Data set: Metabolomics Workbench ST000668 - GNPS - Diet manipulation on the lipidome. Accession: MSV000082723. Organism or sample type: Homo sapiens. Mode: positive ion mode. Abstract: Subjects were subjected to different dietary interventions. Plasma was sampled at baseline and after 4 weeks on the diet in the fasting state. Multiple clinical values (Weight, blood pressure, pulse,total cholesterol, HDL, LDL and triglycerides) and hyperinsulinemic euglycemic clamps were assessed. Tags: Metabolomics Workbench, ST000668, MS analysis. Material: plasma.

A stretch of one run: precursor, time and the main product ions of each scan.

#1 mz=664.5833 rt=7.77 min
strong (>30%): 602.5191 641.5085
medium (5-30%): 337.2739 338.2762 339.2882 340.2925 496.2637 552.3291 603.5211 608.3868 620.5346 625.5152 637.5591 638.5563 664.5815
weak (<5%): 495.2746 643.5287 660.5511

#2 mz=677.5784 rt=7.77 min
strong (>30%): 602.5210 641.5090 664.4515
medium (5-30%): 59.0627 337.2747 338.2768 339.2870 495.2584 496.2685 551.3267 552.3305 603.5274 608.3915 625.5197 637.5555 638.5583 664.5782 677.5773

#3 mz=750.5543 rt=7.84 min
strong (>30%): 149.0219 177.0440 195.0164 195.0538 219.0553 279.0949 750.5529
medium (5-30%): 88.1123 171.0345 173.0495 177.0071 209.0817 219.0898 237.0637 279.1534 369.3426
weak (<5%): 205.0840 217.0748

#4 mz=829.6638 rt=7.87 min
strong (>30%): 799.6649 802.6477
medium (5-30%): 184.0725 829.6756
weak (<5%): 185.0761

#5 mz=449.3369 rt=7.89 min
strong (>30%): 149.0228
medium (5-30%): 59.0623 167.0338 209.0796 279.1587 391.2825
weak (<5%): 191.0697

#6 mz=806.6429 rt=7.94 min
strong (>30%): 184.0714 383.3298 413.2635 806.6411
medium (5-30%): 301.1388 361.2732 446.3336 665.5778 748.6111
weak (<5%): 189.0129 264.2706 311.2929 387.2850 413.3250 420.3296 604.5939 623.5041 747.4834

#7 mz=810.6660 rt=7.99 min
strong (>30%): 184.0726 626.5795 627.5842 630.6144 750.5726 751.5757 792.6672
medium (5-30%): 264.2672 612.6068 788.6663
weak (<5%): 627.5269 648.6250 808.0490

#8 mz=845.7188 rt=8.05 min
strong (>30%): 184.0715 748.6141 787.6622
medium (5-30%): 577.5153 607.5609 787.5969 845.7120

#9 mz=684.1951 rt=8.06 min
strong (>30%): 339.2883 603.5298 638.5666
medium (5-30%): 621.5392 684.1966
weak (<5%): 265.2509 359.0257 429.0880

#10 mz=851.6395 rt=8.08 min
strong (>30%): 776.5898 835.6638
medium (5-30%): 184.0726 652.5967
weak (<5%): 792.5600 813.6804

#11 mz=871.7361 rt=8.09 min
strong (>30%): 813.6800 835.6629 851.6664
medium (5-30%): 184.0728 776.5907 871.7283
weak (<5%): 652.5978 792.5627

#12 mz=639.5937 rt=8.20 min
strong (>30%): 475.4136 604.5370
medium (5-30%): 149.0596 339.2888 340.2926 419.3514 548.5023
weak (<5%): 163.1118 167.0702 341.3046 342.3067 531.4764 622.5478

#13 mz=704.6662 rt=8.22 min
strong (>30%): 604.5356 628.6006
medium (5-30%): 184.0733 262.2526 264.2683 339.2863 340.2929 369.3521 370.3547 610.5908 639.5739 646.5331 646.6112 704.6645
weak (<5%): 59.0625 282.2785 598.5927 622.5435

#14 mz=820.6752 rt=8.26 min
strong (>30%): 820.6634
medium (5-30%): 184.0724 589.4568 589.5267 762.5991
weak (<5%): 221.1148 478.3865 600.6055 618.6156 637.6276 761.5452 761.6185 802.6707 803.6858

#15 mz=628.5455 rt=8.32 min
strong (>30%): 236.2373 590.5862
medium (5-30%): 250.2525 254.2483 264.2687 268.2626 355.2810 411.3428 439.3726 449.3430 467.4071 608.5895 628.5517
weak (<5%): 236.2606 268.2696

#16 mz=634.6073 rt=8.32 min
strong (>30%): 236.2364 250.2521 262.2522 590.5871 616.6020
medium (5-30%): 264.2694 268.2620 355.2846 411.3581 439.3776 449.3322 467.4047 572.5638 590.5454 608.5964 608.6080 628.5511 634.6104

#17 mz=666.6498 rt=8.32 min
strong (>30%): 236.2353 250.2530 262.2520 590.5842 616.5975
medium (5-30%): 59.0624 264.2668 355.2866 383.3092 411.3420 439.3795 467.4083 572.5765 608.5983 628.5449 631.5586 634.6164 648.6212

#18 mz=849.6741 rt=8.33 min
strong (>30%): 816.6733 849.6730
medium (5-30%): 184.0728 666.6187 790.6032
weak (<5%): 590.5848 616.6008 758.5649 823.6655

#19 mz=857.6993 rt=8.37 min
strong (>30%): 550.6270
medium (5-30%): 419.3516 475.4135 529.4603 548.5013 794.6838 857.6932
weak (<5%): 184.0725 477.4197 531.4709 550.5067 632.6309 812.6958

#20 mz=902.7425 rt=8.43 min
strong (>30%): 827.6920
medium (5-30%): 184.0726
weak (<5%): 573.4831 575.4976 656.5942 867.7046

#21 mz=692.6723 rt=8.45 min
strong (>30%): 149.0225 619.5259
medium (5-30%): 167.0353 191.0706 209.0806 383.3316 391.2836 478.3838 692.6677
weak (<5%): 59.0630 279.1570 279.1730

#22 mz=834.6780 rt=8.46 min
strong (>30%): 782.5651 834.6744
medium (5-30%): 184.0722 619.5264 727.5579 727.6369
weak (<5%): 599.4984 723.4839 782.6733

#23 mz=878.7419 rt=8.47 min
strong (>30%): 184.0724 834.6737 842.6721
medium (5-30%): 549.4852 587.4622 615.4940 719.5778 727.5566 782.5650 834.6003 843.7043
weak (<5%): 185.0764 545.4194 561.4465 589.4756 619.5214 727.6403 824.6933

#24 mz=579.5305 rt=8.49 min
strong (>30%): 165.0915 429.3676 449.3308
medium (5-30%): 57.0730 163.1101 175.1101 191.1052 191.1398 205.1227 233.1534
weak (<5%): 177.0893 201.1321 205.1543 205.2513

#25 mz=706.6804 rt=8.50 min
strong (>30%): 264.2673 630.6127 706.6766
medium (5-30%): 59.0626 282.2770 604.6016 612.6057 648.6232 663.4496 680.6611
weak (<5%): 252.2669 369.3509 495.2584 551.3321 579.5272 600.6069 622.6051 680.5952

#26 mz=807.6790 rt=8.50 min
strong (>30%): 630.6136 739.6288
medium (5-30%): 264.2683 604.6019 648.6277 680.6655 706.6814
weak (<5%): 184.0725 607.3907 612.6005 663.4509 706.5661 706.6058 807.6908

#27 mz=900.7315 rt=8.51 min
strong (>30%): 826.6667
medium (5-30%): 184.0729 630.6175 739.6320 808.7024 815.6989 837.6808
weak (<5%): 573.4844 575.5032 603.4615 627.4557 629.4749 646.6480 706.6785 778.6082 807.5793 838.6793 883.7008

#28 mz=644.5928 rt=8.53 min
strong (>30%): 550.6251 605.5460 644.5888
medium (5-30%): 236.2372 264.2668 339.2877 341.3029 369.3510 604.5976 630.6164 640.5858
weak (<5%): 243.2132 282.2809 586.5935

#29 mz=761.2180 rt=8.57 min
strong (>30%): 369.3510 703.5620 726.6370
medium (5-30%): 184.0728 722.6064 761.2177
weak (<5%): 185.0752 335.2163 506.1063 687.5669 726.5536

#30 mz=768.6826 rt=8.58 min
strong (>30%): 703.5588 726.6354 761.2197 761.5846 768.6838
medium (5-30%): 88.1133 184.0728 369.3514 722.6053 760.5854
weak (<5%): 185.0745 299.0610 300.0636 301.0573 335.2207 360.0285 506.1063

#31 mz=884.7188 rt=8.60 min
strong (>30%): 816.7014 841.7128 849.6966 884.7181
medium (5-30%): 184.0733 573.4848 595.4695
weak (<5%): 259.2056 569.4561 571.4736 866.7275

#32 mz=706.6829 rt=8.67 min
strong (>30%): 618.6144 630.6154 650.6415 668.6502
medium (5-30%): 59.0624 262.2527 264.2686 278.2834 282.2779 413.2667 600.6020 612.6093 633.5856 636.6328 644.6320 648.6225 662.6387 706.6798

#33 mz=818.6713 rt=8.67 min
strong (>30%): 184.0722 618.6158 630.6166 644.6295 668.6537 706.6766
medium (5-30%): 185.0751 186.0764 262.2520 264.2684 278.2849 612.6060 633.5869 636.6234 648.6230 650.6409 662.6370 706.5720

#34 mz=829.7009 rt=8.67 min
strong (>30%): 184.0730 818.7061 829.7127
medium (5-30%): 185.0763 618.6152 630.6162 644.6330 648.6269 650.6419 668.6528 706.6786
weak (<5%): 186.0770 262.2516 264.2679 633.5768 636.6259 706.5707 818.5882

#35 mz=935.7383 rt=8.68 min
strong (>30%): 910.7185 935.7274
medium (5-30%): 818.7052 829.7104 875.7082
weak (<5%): 595.4688 597.4868 599.4989 600.5060 630.6163 668.6562 877.6771 900.7123

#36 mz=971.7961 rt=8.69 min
strong (>30%): 935.7283 971.7985
medium (5-30%): 875.7072 910.7173
weak (<5%): 829.7106 900.7100

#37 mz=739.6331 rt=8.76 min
strong (>30%): 727.5589 739.6309
medium (5-30%): 59.0631 727.6350
weak (<5%): 359.2178 369.3497 370.3532 723.6044 723.7279

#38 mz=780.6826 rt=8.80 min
strong (>30%): 369.3492 726.6329
medium (5-30%): 102.1268 579.5247 658.6091 722.6009 726.5493 750.5610 750.6328 780.6799
weak (<5%): 370.3552 597.4778 645.4330 687.5771 694.6694

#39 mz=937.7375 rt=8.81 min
strong (>30%): 937.7448
medium (5-30%): 726.6364 825.6930 849.6940 884.7261 902.7283
weak (<5%): 547.4686 549.4857 573.4868 575.5020 597.4847 599.5015 600.5031 750.6351 780.5477 780.6799 860.7242 879.6996

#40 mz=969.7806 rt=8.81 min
strong (>30%): 937.7449 969.7869
medium (5-30%): 849.6946 884.7283 902.7263
weak (<5%): 600.5075 726.6351 825.6911 860.7313 879.6993

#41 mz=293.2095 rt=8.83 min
strong (>30%): 130.1579 293.2119
medium (5-30%): 121.0636 135.0764 149.0247 151.1139
weak (<5%): 95.0515 130.0972

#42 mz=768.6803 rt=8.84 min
strong (>30%): 369.3515 724.6208 768.6806
medium (5-30%): 88.1128 370.3566 371.3592 663.5659 698.6096
weak (<5%): 184.0732 293.2112 413.2667 645.5604 656.5944 681.5737 689.5785 724.5455 724.7366

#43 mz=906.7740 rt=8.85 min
strong (>30%): 851.7097 878.6963 886.7441 906.7703
medium (5-30%): 571.4700 573.4849 575.5003 577.5154 589.4786 595.4704 597.4851 615.4962 747.6093 852.6866 871.7381
weak (<5%): 259.2061 491.3734 833.7004

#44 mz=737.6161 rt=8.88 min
strong (>30%): 369.3518 632.6321 701.5479 737.6176
medium (5-30%): 59.0626 88.1129 293.2111 311.2220 333.2046 607.5649 650.6406 679.5623 696.5936
weak (<5%): 264.2688 370.3543 371.3572 614.6292 633.6353

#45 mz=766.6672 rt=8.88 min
strong (>30%): 369.3500 632.6327 701.5469 737.6171 737.7506 766.6689
medium (5-30%): 88.1128 311.2242 333.2029 607.5630 650.6406 696.5957
weak (<5%): 264.2695 293.2096 614.6211 633.6324 642.6024 679.5772

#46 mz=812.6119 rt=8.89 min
strong (>30%): 369.3510 701.5482 737.6162 766.6659 812.6125
medium (5-30%): 184.0723 333.2022 607.5631 632.6329 650.6431 696.5948 737.7485 766.5673
weak (<5%): 311.2222 581.5411 614.6313 679.5671 720.5823

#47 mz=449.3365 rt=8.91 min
strong (>30%): 59.0622 149.0224
medium (5-30%): 176.0230 177.0053 177.0421 195.0150 195.0531 219.0568 219.0888 237.0603 279.0926
weak (<5%): 121.0266 128.0588 159.0279 195.0286 214.9451 237.0957

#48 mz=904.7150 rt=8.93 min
strong (>30%): 672.6230 758.5648 786.5972 904.7238
medium (5-30%): 184.0722 577.5164 605.4738 631.4896 708.6923
weak (<5%): 293.2092 869.7206 887.7296

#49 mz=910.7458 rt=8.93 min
strong (>30%): 786.5964 875.7091 904.7225 910.7373
medium (5-30%): 184.0726 573.4843 575.4996 577.5159 605.4747 631.4898 672.6237 708.6944 758.5649
weak (<5%): 293.2104 595.4704 613.4817 869.7200 893.7230

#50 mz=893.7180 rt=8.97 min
strong (>30%): 853.7229 893.7159
medium (5-30%): 573.4857 575.5008 597.4852 599.5007 760.5798 782.5652 784.5817 867.7027 884.7235 888.7589
weak (<5%): 261.2215 571.4688 613.4816 835.7155 849.6918 870.7542

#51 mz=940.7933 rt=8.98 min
strong (>30%): 880.7411 893.7159 915.7021 940.7899
medium (5-30%): 853.7220 877.7292 888.7587 905.7521 915.7750
weak (<5%): 575.5010 597.4832 598.4880 599.5020 601.5122 602.5184 760.5828 852.7100 867.7025

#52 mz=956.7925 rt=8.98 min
strong (>30%): 941.7175 945.7801 956.7979
medium (5-30%): 603.5319 880.7438 893.7178 915.7001 915.7767 921.7531 940.7898
weak (<5%): 577.5117 639.4971 853.7190 854.6945 877.7278 878.7327 903.7436 940.7058

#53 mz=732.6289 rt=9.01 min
strong (>30%): 369.3504 709.5495
medium (5-30%): 341.2079 669.5568 704.5850 732.6240
weak (<5%): 323.1976 632.6288 709.6248 709.6963

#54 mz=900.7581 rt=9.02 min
strong (>30%): 827.7072 867.7025
medium (5-30%): 549.4849 862.7453 865.7159 900.7479
weak (<5%): 571.4675 573.4842 599.5000 709.5477 745.6237 774.6685 809.6937 841.6083

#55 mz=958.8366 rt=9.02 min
strong (>30%): 827.7098 867.7003 900.6772 958.8306
medium (5-30%): 88.1133 549.4847 841.6050 862.7452 865.7206 923.7646
weak (<5%): 571.4684 573.4839 599.5015 603.5278 641.5148 709.5521 717.6124 809.6980

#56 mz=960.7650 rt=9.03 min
strong (>30%): 867.7020 925.7253 958.8221
medium (5-30%): 599.5005 623.5002 827.7081 862.7444 865.7200 900.6792 923.7630 958.6997
weak (<5%): 603.5303 605.5458 621.4860 625.5184 641.5057 841.6047 905.7501

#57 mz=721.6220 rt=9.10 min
strong (>30%): 647.4571 721.6219
medium (5-30%): 59.0627
weak (<5%): 369.3517 370.3546 441.2898 647.5657

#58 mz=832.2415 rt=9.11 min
strong (>30%): 721.6205
medium (5-30%): 184.0726 355.0688 647.4565 832.2369
weak (<5%): 299.0614 721.4850 773.5131

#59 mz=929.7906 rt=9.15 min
strong (>30%): 575.5023 877.7266 912.7617 929.7820
medium (5-30%): 577.5168 597.4849 601.5165 853.7234
weak (<5%): 59.0625 285.2210 595.4717 603.5314 615.4966 621.4831 630.4779 888.7657 894.7345 895.7316

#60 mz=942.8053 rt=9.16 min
strong (>30%): 575.5016 901.7258 929.7787 936.7576 942.8066
medium (5-30%): 599.5007 601.5182 877.7236 879.7437 907.7582 912.7570 919.7356
weak (<5%): 309.2208 597.4872 621.4864 625.5153 645.4874 853.7274

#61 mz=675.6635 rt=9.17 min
strong (>30%): 640.6271
medium (5-30%): 360.3512 369.3510 671.5744 675.6619

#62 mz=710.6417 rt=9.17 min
strong (>30%): 369.3508 640.6260 710.6410
medium (5-30%): 360.3515 671.5719 675.6605 692.6300
weak (<5%): 367.3347 647.5745

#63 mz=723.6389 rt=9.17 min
strong (>30%): 711.5667 723.6383
medium (5-30%): 59.0628 343.2230 369.3489 640.6250 710.6440 711.6409
weak (<5%): 325.2135 370.3533 693.6328

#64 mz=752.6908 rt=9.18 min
strong (>30%): 88.1132 369.3500 711.5651 723.6341 734.6409 752.6874
medium (5-30%): 640.6222 671.5662 716.6293
weak (<5%): 161.1330 184.0737 303.2303 367.3337 370.3489 710.6322 711.6458

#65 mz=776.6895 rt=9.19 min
strong (>30%): 88.1134 184.0732 758.5662 760.5810 776.6880
medium (5-30%): 369.3505 711.5671 723.6362 734.6406 752.6873 758.6369

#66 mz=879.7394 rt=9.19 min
strong (>30%): 879.7328
medium (5-30%): 184.0726 758.5657 760.5810 776.6852
weak (<5%): 185.0758 369.3491 575.5012 597.4838 599.5019 601.5200 603.5299 711.5652 723.6385 734.6409 752.6886 758.6353 861.7256

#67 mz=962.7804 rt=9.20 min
strong (>30%): 919.7334
medium (5-30%): 601.5162 879.7405 927.7401 962.7742
weak (<5%): 597.4838 599.5020 623.4973 625.5156 914.7750

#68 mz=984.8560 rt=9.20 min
strong (>30%): 919.7296 927.7363 962.7677 984.8469
medium (5-30%): 88.1127 601.5147 625.5146 879.7394
weak (<5%): 339.2900 599.5016 623.5013 645.4846 647.4995 914.7702

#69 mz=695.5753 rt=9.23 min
strong (>30%): 369.3506 687.5658 688.5717
medium (5-30%): 580.5341 671.5770 695.5800
weak (<5%): 301.2139 319.2219 367.3354 640.6270 647.5737 682.6254

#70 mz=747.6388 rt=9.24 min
strong (>30%): 369.3504 735.6431 747.6363
medium (5-30%): 59.0629 370.3543 735.5644
weak (<5%): 367.3342 671.5693 672.5750 695.5704 706.6084 717.6274 730.6123

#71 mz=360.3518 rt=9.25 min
strong (>30%): 360.3515
medium (5-30%): 57.0731 81.0751 163.0735
weak (<5%): 61.0626 67.0570 71.0886 123.1180 137.1302 299.2910

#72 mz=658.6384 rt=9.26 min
strong (>30%): 640.6262 647.5729
medium (5-30%): 279.2306 360.3518 369.3496
weak (<5%): 359.2935 367.3365 371.2941 647.4548

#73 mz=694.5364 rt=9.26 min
strong (>30%): 640.6254 647.5726
medium (5-30%): 360.3510 369.3497 579.5301
weak (<5%): 279.2309 647.4589 694.5385

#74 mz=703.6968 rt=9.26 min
strong (>30%): 640.6250 647.5713 703.6935
medium (5-30%): 360.3509 369.3509 579.5317
weak (<5%): 184.0721 279.2317 694.5288
